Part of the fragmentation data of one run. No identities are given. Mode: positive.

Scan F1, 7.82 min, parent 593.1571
149.023 225
167.035 192
221.069 248
239.080 440
266.986 325
284.998 775
299.051 494
355.061 999
356.062 362
357.060 201

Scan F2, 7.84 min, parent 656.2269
223.047 307
284.999 283
299.051 275
355.062 999
356.062 342
357.059 219
359.019 217
371.092 241
467.098 151
654.601 306

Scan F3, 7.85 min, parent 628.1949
223.048 479
225.028 235
281.039 139
284.998 378
299.051 454
355.061 999
356.063 336
357.059 209
359.020 232
371.094 193

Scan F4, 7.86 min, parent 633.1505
223.048 27
284.999 17
286.995 17
299.051 18
301.048 24
355.061 32
356.062 27
357.060 59
361.018 17
633.150 999

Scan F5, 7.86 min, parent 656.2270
149.024 212
223.048 227
284.996 322
299.049 288
355.061 999
356.062 317
357.056 197
371.091 223
429.084 181
654.605 777

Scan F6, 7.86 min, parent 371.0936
73.016 207
266.986 538
267.986 117
268.966 285
281.039 127
283.020 121
284.997 999
285.999 224
286.995 145
299.051 398

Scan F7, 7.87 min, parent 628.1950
223.048 459
225.028 206
281.039 142
284.998 374
299.051 408
355.061 999
356.062 333
357.060 180
359.020 232
371.094 202

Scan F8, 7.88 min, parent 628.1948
223.048 496
225.028 244
284.998 389
299.050 439
300.051 153
355.061 999
356.062 330
357.060 211
359.020 224
371.093 172

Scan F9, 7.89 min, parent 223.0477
73.017 36
169.015 66
190.983 618
191.983 55
192.980 38
207.015 802
208.016 136
208.995 999
209.996 132
210.992 94

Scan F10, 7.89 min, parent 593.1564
142.916 320
239.080 427
266.986 249
281.039 233
284.998 706
299.050 394
355.061 999
356.060 254
575.300 559
576.303 270

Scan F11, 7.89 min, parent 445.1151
73.016 279
147.043 311
149.022 744
167.034 774
225.025 575
341.009 501
359.021 999
360.019 411
361.016 236
442.334 631

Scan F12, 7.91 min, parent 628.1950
223.048 489
225.028 253
281.040 121
284.998 392
299.051 414
355.061 999
356.062 341
357.059 182
359.020 270
371.094 148

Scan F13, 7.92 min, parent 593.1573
73.016 277
142.916 623
167.035 270
221.069 287
239.081 351
266.985 308
284.998 739
299.049 310
355.061 999
356.061 349

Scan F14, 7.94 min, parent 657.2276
355.063 298
533.241 287
575.293 284
576.293 809
580.259 594
636.314 973
654.313 529
654.605 999
655.304 239
655.607 539

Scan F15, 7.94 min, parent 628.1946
223.047 557
225.029 253
266.985 146
284.997 368
299.051 440
355.061 999
356.062 324
357.058 222
359.021 165
371.092 174

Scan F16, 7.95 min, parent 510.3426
142.916 947
144.916 38
159.088 31
160.929 35
177.093 31
237.086 33
256.253 40
467.344 275
468.344 65
510.342 999

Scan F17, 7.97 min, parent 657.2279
142.915 217
284.997 121
355.061 291
357.058 124
371.099 121
536.410 161
576.298 132
654.322 253
654.603 999
655.606 456

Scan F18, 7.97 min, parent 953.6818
239.077 14
355.065 29
356.061 14
357.056 21
429.081 17
431.084 31
950.619 15
951.582 14
951.657 16
953.680 999

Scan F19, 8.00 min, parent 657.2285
142.916 343
167.039 75
223.052 121
355.060 223
356.063 171
534.960 83
536.400 572
537.415 214
654.604 999
655.609 587

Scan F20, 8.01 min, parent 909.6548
221.069 147
239.080 200
299.049 187
355.062 548
356.063 195
359.019 128
429.083 487
430.083 126
431.079 144
909.652 999

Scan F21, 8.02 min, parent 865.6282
164.900 10
413.260 14
508.504 16
509.499 10
526.516 21
794.478 8
862.165 34
863.164 33
863.675 10
865.626 999

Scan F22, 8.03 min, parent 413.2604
105.046 52
159.095 114
161.111 97
170.985 70
184.868 30
188.997 109
241.178 31
301.128 450
302.130 90
413.260 999

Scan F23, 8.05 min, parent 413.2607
131.062 97
145.078 85
147.097 68
161.111 80
173.114 54
188.997 270
301.128 412
302.137 92
395.363 176
413.261 999

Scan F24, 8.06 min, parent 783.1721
184.054 82
355.062 15
356.064 16
357.064 16
766.160 13
779.581 37
780.581 30
780.634 11
781.190 17
783.170 999

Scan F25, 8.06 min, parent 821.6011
184.053 245
355.064 46
356.057 20
357.051 19
592.499 21
818.647 61
819.489 21
819.562 21
819.663 59
821.600 999

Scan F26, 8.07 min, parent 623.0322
331.944 100
393.964 193
413.971 126
415.966 121
455.982 166
475.991 184
477.985 340
540.004 835
558.015 295
623.032 999

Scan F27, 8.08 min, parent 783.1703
184.055 137
356.061 16
357.061 30
779.577 85
780.581 54
781.193 43
781.502 18
781.547 25
781.629 21
783.170 999

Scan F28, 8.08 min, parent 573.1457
223.049 25
237.064 59
238.066 34
239.062 48
299.050 47
300.053 32
301.049 42
356.062 26
357.060 52
573.145 999

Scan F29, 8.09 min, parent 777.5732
184.055 478
355.060 54
387.280 92
573.146 75
574.149 41
575.143 47
774.633 55
775.544 38
775.646 44
777.572 999

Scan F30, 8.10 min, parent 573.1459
223.047 20
237.064 51
238.065 28
239.062 37
286.994 21
299.052 32
300.052 21
301.049 41
357.059 39
573.145 999

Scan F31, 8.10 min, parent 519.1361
147.043 187
149.023 314
167.035 324
225.027 128
281.039 401
282.039 123
299.050 999
300.051 256
301.049 130
344.968 247

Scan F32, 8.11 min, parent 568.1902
223.047 386
225.027 273
237.064 999
238.065 255
281.040 322
284.998 306
299.051 869
300.051 236
355.062 576
356.063 192

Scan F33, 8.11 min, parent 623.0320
393.964 161
413.971 118
415.965 107
455.983 143
475.991 178
477.986 333
540.003 848
541.007 97
558.016 276
623.032 999

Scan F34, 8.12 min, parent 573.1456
236.223 26
237.064 65
238.065 46
239.063 51
299.049 30
301.050 60
318.199 25
356.063 26
357.059 55
573.146 999

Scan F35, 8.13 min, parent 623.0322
331.945 89
393.964 173
413.970 96
415.968 98
455.983 157
475.990 182
477.986 328
540.004 796
558.016 242
623.032 999

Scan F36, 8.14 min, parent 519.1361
149.022 281
167.035 140
223.048 204
225.028 239
281.038 351
282.041 116
282.267 113
299.049 999
300.053 177
344.968 255

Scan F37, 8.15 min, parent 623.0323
331.944 113
393.963 211
413.971 128
415.965 129
455.984 173
475.990 208
477.985 331
540.004 916
558.016 302
623.032 999

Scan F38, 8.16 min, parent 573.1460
285.995 40
286.993 51
301.059 41
343.001 30
346.780 42
357.056 94
447.413 61
448.424 37
571.419 59
573.144 999

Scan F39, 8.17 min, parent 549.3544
105.043 20
121.074 23
142.916 565
237.064 34
280.252 26
284.999 30
298.263 51
299.051 28
546.483 35
549.354 999

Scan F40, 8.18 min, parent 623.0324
393.963 186
413.972 135
415.968 119
455.983 180
475.991 215
477.987 338
540.004 849
541.006 98
558.015 265
623.032 999

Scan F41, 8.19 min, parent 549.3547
142.917 500
163.129 24
258.205 29
280.249 47
281.035 31
298.262 52
299.267 29
546.484 35
547.403 30
549.354 999

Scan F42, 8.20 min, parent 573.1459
142.916 81
184.870 106
237.066 93
239.061 62
344.166 63
346.770 59
355.070 64
447.413 144
570.435 116
573.147 999

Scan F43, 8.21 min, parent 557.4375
123.056 36
142.916 153
165.069 39
223.050 41
225.028 51
284.999 37
299.052 51
355.063 49
555.323 57
557.438 999

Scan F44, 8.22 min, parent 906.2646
221.068 256
225.028 194
239.080 439
299.050 419
355.062 999
356.062 354
359.020 468
429.084 906
430.084 367
431.080 198

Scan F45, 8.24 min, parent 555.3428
121.041 198
123.056 481
137.072 229
142.916 389
149.038 413
165.071 361
223.048 278
225.028 194
355.060 202
555.341 999

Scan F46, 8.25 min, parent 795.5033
184.055 999
185.059 50
436.375 24
517.276 116
518.279 49
519.289 79
737.552 26
792.633 50
793.543 40
795.504 705

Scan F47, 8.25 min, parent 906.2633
221.068 310
225.027 256
239.079 623
281.040 265
299.051 433
355.062 999
356.061 395
359.021 458
429.084 682
430.083 275

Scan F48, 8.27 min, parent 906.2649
149.023 180
221.069 260
239.080 366
299.050 400
355.062 999
356.060 261
357.061 205
359.022 423
429.084 768
430.085 400

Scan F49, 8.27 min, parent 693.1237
142.916 32
184.054 96
356.065 13
357.060 13
415.030 14
458.376 19
460.393 15
495.507 15
690.444 15
693.118 999

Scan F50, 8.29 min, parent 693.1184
142.916 36
184.054 81
460.397 19
495.493 10
603.535 11
608.341 14
690.431 13
691.439 10
691.494 11
693.119 999

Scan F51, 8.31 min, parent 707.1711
223.047 23
299.051 21
301.050 17
355.061 35
356.062 27
357.060 49
358.061 15
361.018 18
373.090 16
707.171 999

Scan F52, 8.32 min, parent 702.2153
223.048 387
284.998 258
299.051 403
341.009 159
355.062 999
356.062 366
357.059 199
359.021 400
371.093 280
429.083 255

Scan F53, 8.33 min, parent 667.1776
149.023 188
225.027 267
239.080 250
284.998 187
341.009 452
355.061 317
359.020 999
360.021 326
361.019 179
429.083 303

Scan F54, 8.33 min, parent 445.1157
73.016 199
147.043 227
149.023 606
167.035 498
225.027 525
341.009 506
342.992 244
359.020 999
360.021 274
361.018 205

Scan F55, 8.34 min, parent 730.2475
223.048 332
284.998 269
299.052 294
355.062 999
356.062 375
359.020 670
360.022 264
371.094 318
429.083 424
467.097 327

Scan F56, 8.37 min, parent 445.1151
73.016 273
147.043 285
149.023 629
167.035 551
225.028 585
324.977 226
341.009 507
342.992 224
359.020 999
360.021 293

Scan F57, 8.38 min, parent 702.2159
223.048 393
281.039 181
284.998 266
299.051 420
341.009 184
355.062 999
356.062 347
359.021 391
371.094 243
429.084 233

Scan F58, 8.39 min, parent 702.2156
223.048 393
225.028 163
284.998 274
299.051 448
355.062 999
356.062 343
357.059 189
359.021 419
371.094 234
429.083 204

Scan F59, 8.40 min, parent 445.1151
73.016 220
147.043 268
149.023 547
167.035 432
225.028 515
341.009 427
342.992 214
359.020 999
360.020 305
361.019 183

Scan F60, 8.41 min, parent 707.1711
223.047 27
299.052 25
301.048 21
355.062 41
356.062 36
357.060 52
358.060 17
359.021 18
361.018 22
707.171 999

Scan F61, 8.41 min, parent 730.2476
184.055 792
223.048 509
299.050 435
355.062 999
356.059 408
359.020 576
429.085 573
467.095 446
541.118 400
670.376 372

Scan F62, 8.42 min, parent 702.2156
223.048 397
225.028 159
284.998 250
299.051 435
355.062 999
356.062 333
357.059 183
359.021 407
371.093 245
429.083 218

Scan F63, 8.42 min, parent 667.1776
149.023 199
167.035 168
225.027 265
239.080 243
284.997 183
341.009 421
355.062 304
359.020 999
360.021 328
429.083 253

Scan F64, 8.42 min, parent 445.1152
73.016 362
147.043 250
149.023 776
167.036 452
225.028 617
324.977 257
341.009 451
359.020 999
360.021 392
361.018 252

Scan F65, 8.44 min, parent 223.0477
73.016 55
151.001 53
190.983 562
191.984 78
192.979 92
207.016 542
208.015 151
208.995 999
209.995 85
210.992 52

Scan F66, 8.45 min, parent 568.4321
142.915 235
281.285 30
282.266 83
284.800 25
296.249 29
299.049 32
310.302 93
565.405 25
566.471 79
568.432 999

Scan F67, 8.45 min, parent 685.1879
223.048 468
225.029 215
284.998 340
299.051 356
341.009 233
355.062 999
356.063 316
359.020 701
360.021 254
429.084 303

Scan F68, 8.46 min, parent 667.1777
142.916 245
149.023 240
225.028 268
239.080 233
341.009 393
355.062 304
359.020 999
360.021 322
429.082 242
550.421 301

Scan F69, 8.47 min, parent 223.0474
114.921 94
137.942 88
190.983 789
191.981 74
207.014 999
208.015 127
208.996 979
209.997 197
210.993 98
214.970 113

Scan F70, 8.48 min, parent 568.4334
90.950 48
121.076 48
142.915 294
159.098 56
250.247 59
282.271 219
310.298 85
566.469 139
566.560 53
568.433 999

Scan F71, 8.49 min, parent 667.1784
142.916 304
149.023 256
225.027 283
239.080 259
284.999 220
341.010 363
355.061 302
359.020 999
360.021 346
550.423 330

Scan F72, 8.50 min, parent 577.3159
142.916 85
236.223 71
250.239 31
318.198 54
435.249 25
507.272 97
535.268 595
536.271 264
537.277 43
577.316 999

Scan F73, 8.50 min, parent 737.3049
109.039 325
135.057 503
229.107 371
353.130 328
597.352 303
657.375 331
670.371 959
671.380 459
735.494 303
737.305 999

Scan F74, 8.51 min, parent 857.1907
345.071 43
355.058 35
356.061 32
357.052 31
359.020 18
361.013 15
430.084 16
537.478 14
855.201 22
857.189 999

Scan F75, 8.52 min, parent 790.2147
184.054 999
184.871 56
313.264 88
355.060 132
359.023 55
415.027 62
620.392 225
621.396 99
787.622 58
788.646 287

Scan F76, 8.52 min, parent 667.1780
149.023 224
225.028 272
239.080 334
284.998 231
299.054 217
341.008 430
355.061 339
359.021 999
360.021 356
429.081 292

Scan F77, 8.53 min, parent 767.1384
164.901 83
184.054 494
194.986 247
402.295 97
707.163 111
708.170 107
763.620 379
764.636 515
765.523 67
767.138 999

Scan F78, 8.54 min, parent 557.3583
105.043 86
107.023 127
121.040 145
123.056 471
137.073 177
143.062 112
149.038 332
165.070 327
231.123 123
557.358 999

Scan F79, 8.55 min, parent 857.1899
223.049 14
299.051 12
355.062 33
356.062 27
357.062 24
358.059 11
361.022 11
429.082 10
855.222 12
857.189 999

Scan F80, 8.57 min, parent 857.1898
184.052 16
355.062 45
356.060 23
357.061 23
359.023 15
429.090 15
431.081 14
721.192 16
855.214 12
857.190 999

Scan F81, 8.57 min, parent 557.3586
107.022 285
121.039 197
123.056 602
149.037 375
165.070 522
223.045 170
231.121 228
355.063 192
554.569 169
557.360 999

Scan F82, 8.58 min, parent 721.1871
184.053 24
284.998 21
355.059 26
356.061 26
357.060 20
359.020 19
371.078 27
719.414 32
719.634 33
721.186 999

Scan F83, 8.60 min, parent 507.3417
107.023 257
109.039 108
119.061 145
121.040 238
123.056 452
137.073 173
149.038 376
165.071 341
231.122 98
507.340 999

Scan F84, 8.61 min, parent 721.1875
129.078 157
184.057 144
380.312 108
460.396 270
599.462 120
631.525 95
719.413 171
719.482 138
719.638 424
721.189 999

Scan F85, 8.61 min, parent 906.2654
221.067 218
225.027 269
239.081 514
299.050 435
355.061 999
356.063 366
359.021 388
429.084 824
430.084 354
431.081 219

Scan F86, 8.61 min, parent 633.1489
286.997 61
295.122 61
355.061 67
356.061 65
357.058 70
377.043 44
630.287 68
631.285 154
631.499 54
633.150 999

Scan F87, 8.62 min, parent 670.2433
149.022 130
221.067 95
225.026 149
239.079 132
299.052 154
341.009 128
355.063 200
359.020 365
360.021 125
668.620 999

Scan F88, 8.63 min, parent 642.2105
223.048 202
237.064 688
238.065 172
281.039 172
284.998 275
299.050 388
355.062 999
356.062 352
357.060 180
359.021 250

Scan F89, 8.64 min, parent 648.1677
237.064 58
238.065 47
239.064 52
301.049 36
355.061 37
356.062 52
357.060 79
358.060 59
359.058 25
648.167 999

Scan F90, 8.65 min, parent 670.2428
237.065 211
239.080 198
284.998 141
299.049 218
341.009 170
355.062 490
356.061 165
359.020 370
360.020 150
668.620 999

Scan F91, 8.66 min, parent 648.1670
237.065 58
238.065 40
239.063 58
286.995 27
301.048 36
355.060 31
356.061 56
357.060 97
358.060 68
648.167 999

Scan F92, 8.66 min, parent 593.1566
149.023 173
221.068 209
239.080 382
266.986 256
281.038 179
284.998 666
299.050 488
355.061 999
356.062 309
357.060 182

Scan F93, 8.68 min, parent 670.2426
149.024 228
167.036 236
225.027 201
239.079 334
284.998 185
299.050 316
355.061 449
356.062 248
359.020 350
668.620 999

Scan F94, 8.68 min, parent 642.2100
223.048 233
237.064 802
238.065 181
284.998 363
299.051 470
355.061 999
356.061 346
357.059 204
359.020 230
371.093 176

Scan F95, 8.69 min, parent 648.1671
237.064 68
238.066 54
239.062 46
286.996 43
301.049 48
355.061 43
356.063 73
357.059 121
358.059 87
648.167 999

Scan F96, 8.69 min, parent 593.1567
167.035 300
221.068 231
239.079 432
266.986 315
284.997 726
285.998 214
299.051 648
355.061 999
356.062 285
357.060 244

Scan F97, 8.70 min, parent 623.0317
331.944 104
393.964 177
413.971 121
415.967 94
455.984 171
475.991 199
477.986 320
540.004 857
558.016 277
623.032 999

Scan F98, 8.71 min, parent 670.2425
149.023 80
167.035 108
239.081 64
284.994 79
341.008 95
355.061 100
359.019 294
360.022 73
429.080 71
668.620 999

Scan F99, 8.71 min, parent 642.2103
223.048 245
237.064 879
238.065 197
284.998 349
299.050 473
300.052 167
355.061 999
356.061 461
359.020 235
371.092 184

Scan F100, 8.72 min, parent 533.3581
165.069 435
223.046 387
282.271 689
284.993 362
309.096 419
355.057 535
447.208 498
507.270 711
531.378 648
533.354 999

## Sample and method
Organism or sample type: Cyanobacteria
Acquired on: maXis
Study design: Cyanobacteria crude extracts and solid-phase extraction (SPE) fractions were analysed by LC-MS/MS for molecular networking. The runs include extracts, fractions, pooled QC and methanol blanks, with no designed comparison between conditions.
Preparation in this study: Extracts and SPE fractions; UltiMate 3000 UPLC, Kinetex 1.7 um C18 column (50x2.1 mm), maXis Impact HD Q-TOF with ESI, Bruker.
Method: C18 reversed phase, ESI, maXis Q-TOF
Title: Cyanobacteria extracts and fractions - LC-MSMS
